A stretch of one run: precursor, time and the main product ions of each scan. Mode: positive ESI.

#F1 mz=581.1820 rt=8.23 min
# 4-15%
135.082,247.056,368.111,383.075,386.173,447.181,452.310,519.276,563.370
# 15-50%
130.069,149.029,182.096,229.047,235.127,265.108,269.024,303.216,330.132,357.134,357.203,357.218,367.119,385.161,461.146,481.247,563.304
# >50%
207.072,403.101

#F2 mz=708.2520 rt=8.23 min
# <4%
229.050,265.096,265.105,296.149,439.475,511.160,532.369,537.173,610.162,632.316
# 15-50%
609.160
# >50%
708.262

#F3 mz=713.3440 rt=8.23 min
# <4%
196.182,200.075,282.112,282.125,283.116,299.138,310.146,371.136,473.178,532.288
# 4-15%
136.075,196.168,310.114,310.129,325.126,345.146,369.224,371.123,433.182,445.178,504.290,713.337
# 15-50%
146.061,224.165,281.130,491.204
# >50%
309.125,490.198

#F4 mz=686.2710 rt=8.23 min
# 4-15%
180.104,198.114,228.154,256.174,257.157,265.157,288.158,355.085,417.219,541.168,582.237,603.411,640.285,668.374,669.268,669.294
# 15-50%
170.119,228.164,265.121,414.125,472.168,668.275,668.291
# >50%
207.064,256.154,265.109,413.124,471.164

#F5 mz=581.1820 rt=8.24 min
# 15-50%
100.115,133.068,135.089,135.119,207.073,208.067,229.066,237.078,261.137,311.225,341.155,349.140,350.233,358.227,402.315,445.777,472.208,518.287,541.322,544.338,560.828
# >50%
149.022,229.051,357.135,367.124,385.158,385.174,403.097

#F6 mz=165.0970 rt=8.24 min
# 15-50%
77.037,77.046,79.053,79.058,80.056,80.964,82.075,91.052,93.077,95.083,95.091,103.054,107.047,107.086,109.059,109.064,110.009,110.069,117.073,118.079,119.086,139.056,147.112
# >50%
81.072,91.058,91.066,109.104,123.086

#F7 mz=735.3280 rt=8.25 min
# <4%
89.059,115.074,134.097,177.113,207.063,223.117,311.145,337.109,351.193,421.125,421.224,453.107,478.240,484.212,579.302,596.159,604.239,619.591,643.898,677.282,689.330,692.309,694.234,695.267,704.409,716.358,730.660
# >50%
735.338

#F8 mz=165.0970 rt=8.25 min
# 4-15%
65.040,67.059,70.027,79.053,79.060,106.075,110.071,117.074,118.073,123.082,135.077,137.133,138.085,139.041
# 15-50%
93.069,93.078,95.050,95.092,105.076,107.088,108.047,116.059,119.088,124.083,139.052
# >50%
91.057,95.085,115.064

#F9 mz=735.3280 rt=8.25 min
# 15-50%
207.060,239.146,255.147,291.031,334.742,339.098,375.251,399.158,399.176,463.232,476.840,496.287,580.954,638.185,691.250,692.427,701.369,717.174,718.312,718.493
# >50%
152.119,247.107,251.106,340.869,380.135,695.164,717.269,718.375

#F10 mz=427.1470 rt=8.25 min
# 4-15%
135.078,149.094,155.130,156.132,160.989,165.056,172.115,189.090,201.129,206.114,229.201,233.089,233.099,237.070,241.168,242.166,259.216,289.100,326.156,341.223,383.306,385.313,387.190,387.225
# 15-50%
335.259,384.307,387.238
# >50%
386.232

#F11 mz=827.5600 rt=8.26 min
# 4-15%
123.121,165.128,271.135,363.118,414.127,514.239,551.229,561.146,782.350
# 15-50%
207.068,348.157,381.111,413.134,555.996,587.170,587.188,677.228,716.827,747.234,775.222,793.204,794.229
# >50%
157.050,265.109,413.119,471.166,619.180,793.238

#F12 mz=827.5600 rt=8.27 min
# 4-15%
149.026,188.104,363.106,413.134,439.161,472.170,508.108,588.198,619.202,677.213,775.222,793.289,809.439,810.473,811.344
# 15-50%
265.111,381.119,413.117,619.179,620.189,747.240,793.253,794.233
# >50%
157.050,207.068,471.164,587.182,793.231

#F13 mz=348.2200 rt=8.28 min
# 15-50%
98.054,98.095,105.073,109.102,119.084,139.074,149.029,166.014,167.022,175.151,176.120,181.138,190.043,201.087,204.177,221.091,224.129,243.218,249.123,249.156,257.194,266.126,266.197,267.088,290.119,303.259
# >50%
171.118,303.243

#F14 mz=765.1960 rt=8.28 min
# <4%
129.060,149.019,165.074,179.034,191.113,207.069,215.092,229.055,296.154,344.238,363.112,371.201,421.159,504.715,575.309,609.173,610.364,727.312,729.373,731.224,739.015,743.865,744.363,747.336,748.455,748.518
# 4-15%
265.105
# >50%
765.201

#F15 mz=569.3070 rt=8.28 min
# 4-15%
126.059,135.128,149.022,149.031,157.053,169.094,183.225,189.056,199.155,229.052,248.124,265.103,269.158,274.099,319.240,355.081,389.193,393.158,410.264,413.119,422.165,422.206,451.183,487.286,511.120
# 15-50%
207.064,569.300
# >50%
273.096

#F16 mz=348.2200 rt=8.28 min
# 15-50%
68.058,137.134,173.083,179.149,183.076,220.166,257.084,262.156,267.126,267.211,287.235,289.238,303.264,331.241
# >50%
114.017,155.099,161.135,188.813,191.187,201.137,205.188,206.130,220.149,222.150,241.157,267.022,303.238,303.250

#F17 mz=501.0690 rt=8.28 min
# 4-15%
130.058,150.031,207.057,208.071,230.053,265.118,271.173,281.125,289.200,300.205,312.291,319.727,328.258,337.105,342.244,371.278,379.158,392.236,398.277,429.184,460.218
# 15-50%
149.024,171.006,189.059,229.057,337.125
# >50%
207.068,229.048

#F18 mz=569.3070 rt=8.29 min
# <4%
89.062,135.122,150.141,170.122,171.040,188.069,298.200,355.098,382.196,413.145,420.240,434.238,456.125,515.831
# 4-15%
81.005,149.033,189.056,215.051,265.112,274.098,325.295,355.079,551.277,551.302,552.315
# 15-50%
149.022,207.068
# >50%
273.095

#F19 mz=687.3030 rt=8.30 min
# 15-50%
256.132,256.168,265.107,269.178,295.236,367.165,372.678,379.136,469.242,485.268,508.108,518.372,528.302,539.276,569.780,587.219,610.226,624.502,669.330,669.555
# >50%
180.108,198.115,413.131,414.134,453.122,471.175,486.322,669.263

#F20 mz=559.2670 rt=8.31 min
# <4%
143.031,145.051,149.030,210.165,224.240,235.128,247.059,259.123,277.143,363.142,381.219,386.694,497.264,498.911,541.271,542.287,543.270,553.222
# 4-15%
149.022,207.066,221.118,265.109,377.144,541.291
# 15-50%
336.225,515.232
# >50%
335.220

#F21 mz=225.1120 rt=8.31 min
# 4-15%
68.060,79.060,91.055,95.092,98.063,98.936,109.058,116.062,119.076,122.945,155.081,156.107,157.104,169.108,183.118,197.086,207.102,210.104,210.131
# 15-50%
95.086,98.963,119.087,122.983,123.088,137.095,165.125,169.084
# >50%
148.021

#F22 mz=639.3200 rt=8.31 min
# 4-15%
207.061,207.073,208.073,229.051,265.098,265.107,311.129,317.172,345.129,353.127,353.137,405.189,413.097,413.122,444.252,479.754,507.911,519.355,524.575,525.310,540.234,540.770,599.257,604.292,624.882
# 15-50%
599.280
# >50%
333.141,639.318

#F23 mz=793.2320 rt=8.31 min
# 4-15%
149.013,182.088,207.079,215.080,247.094,247.109,335.111,355.064,363.108,364.113,381.118,562.150,569.188,587.177,636.510,660.228,677.223,696.404,718.186,759.431,775.233
# 15-50%
207.066,265.104,413.118,619.172,619.192,620.184
# >50%
793.235

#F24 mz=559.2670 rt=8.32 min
# <4%
133.075,171.009,221.119,225.009,229.048,235.132,243.147,248.070,312.217,392.231,418.204,442.263,477.356,541.272,541.361,554.415
# 4-15%
133.089,145.056,149.023,221.112,265.104,336.213,501.251,515.221,515.238,541.295
# 15-50%
336.225
# >50%
335.219

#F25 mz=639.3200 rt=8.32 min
# 4-15%
114.095,207.059,229.051,256.152,265.113,311.146,337.119,344.132,344.234,353.150,388.180,413.095,431.100,445.259,465.688,489.285,580.323,581.057,599.306,621.229,622.360,622.389,629.840
# 15-50%
207.077,311.120,311.130
# >50%
333.137,599.272

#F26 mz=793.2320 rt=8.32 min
# 4-15%
149.027,157.050,189.061,208.070,210.154,247.100,265.116,266.121,300.983,344.157,355.083,363.107,453.145,461.226,561.149,569.164,601.174,620.177,628.217,747.231,775.225,776.233,776.324
# 15-50%
207.073,619.187
# >50%
207.065,413.124,793.236

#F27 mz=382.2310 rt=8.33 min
# <4%
95.087,99.078,107.090,135.077,149.140,172.075,173.115,189.094,201.144,241.127,247.188,290.216,291.211,336.295,364.256,364.296
# 4-15%
80.053,164.108,193.138,193.148,217.119,221.165,265.184
# 15-50%
123.081
# >50%
192.140

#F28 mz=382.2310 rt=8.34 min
# 4-15%
93.074,99.080,107.088,119.089,121.039,122.034,125.090,125.099,139.115,157.099,165.116,171.060,193.140,193.153,213.129,217.115,217.129,222.153,262.213,265.176,265.192,266.185,302.178
# 15-50%
164.106,192.153,290.212
# >50%
123.082,192.138

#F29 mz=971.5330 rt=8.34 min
# <4%
129.055,141.020,147.065,177.045,217.196,305.085,323.094,406.361,487.384,600.407,627.394,633.442,645.385,971.542
# 4-15%
405.351,451.357,452.371,470.378,581.408,582.386,599.400,645.403,825.477,826.474
# 15-50%
424.366,469.370,581.382
# >50%
423.362

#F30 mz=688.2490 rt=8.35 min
# <4%
279.103,311.133,433.070,628.197,671.991
# 4-15%
157.049,207.076,216.092,247.100,266.101,355.078,413.113,413.131,414.119,541.167,541.191,564.344,569.163
# 15-50%
207.066,215.087,215.099,265.119,421.149,472.172,628.226
# >50%
265.105,471.168,627.211

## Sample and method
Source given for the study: cover crops
Preparation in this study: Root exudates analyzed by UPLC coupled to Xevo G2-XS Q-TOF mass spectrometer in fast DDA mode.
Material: root exudate
Data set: CoverCrop RootExudates LCMS/MS DDA
